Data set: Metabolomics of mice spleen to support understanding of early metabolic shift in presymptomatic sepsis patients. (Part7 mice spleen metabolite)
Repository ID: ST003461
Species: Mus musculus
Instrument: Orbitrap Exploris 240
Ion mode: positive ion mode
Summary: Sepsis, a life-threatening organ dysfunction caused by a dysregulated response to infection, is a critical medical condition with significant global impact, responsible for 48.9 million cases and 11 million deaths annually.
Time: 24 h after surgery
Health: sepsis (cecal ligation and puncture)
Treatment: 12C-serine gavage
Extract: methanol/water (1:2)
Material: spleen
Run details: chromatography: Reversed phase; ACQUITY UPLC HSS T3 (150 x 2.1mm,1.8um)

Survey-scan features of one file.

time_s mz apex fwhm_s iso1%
421 727.754 4.1e5 3 98
421 691.613 3.3e5 3 135
421 691.415 3.1e5 3 -
421 553.692 3.1e5 3 -
421 294.215 2.9e5 3 -
421 116.107 2.7e5 3 -
421 346.234 2.6e5 3 -
422 491.579 1.6e6 4 74
422 823.936 9.5e5 3 62
422 824.187 9.0e5 3 -
422 747.856 6.1e5 3 81
422 747.220 5.5e5 3 -
422 823.686 5.0e5 3 58
422 659.351 4.9e5 3 -
422 747.420 4.8e5 3 -
422 378.239 4.4e5 4 -
422 763.825 4.1e5 3 56
422 733.212 4.0e5 3 -
422 316.223 3.8e5 3 -
422 212.176 3.4e5 3 -
422 659.552 3.0e5 3 -
422 819.976 3.0e5 3 -
422 81.930 2.8e5 3 -
422 747.621 2.7e5 3 -
423 445.288 9.2e5 3 40
423 276.126 6.6e5 3 -
423 111.117 5.4e5 3 -
423 299.140 5.3e5 3 -
423 479.229 4.5e5 4 -
423 69.070 3.7e5 3 -
423 529.330 3.4e5 3 70
423 717.142 3.1e5 3 -
423 717.392 2.7e5 3 -
423 588.834 2.7e5 3 -
423 342.239 9.1e5 3 -
423 203.121 5.7e5 3 -
423 364.233 5.3e5 2 -
423 275.160 3.4e5 3 -
423 297.142 3.3e5 3 -
423 213.110 2.5e5 3 -
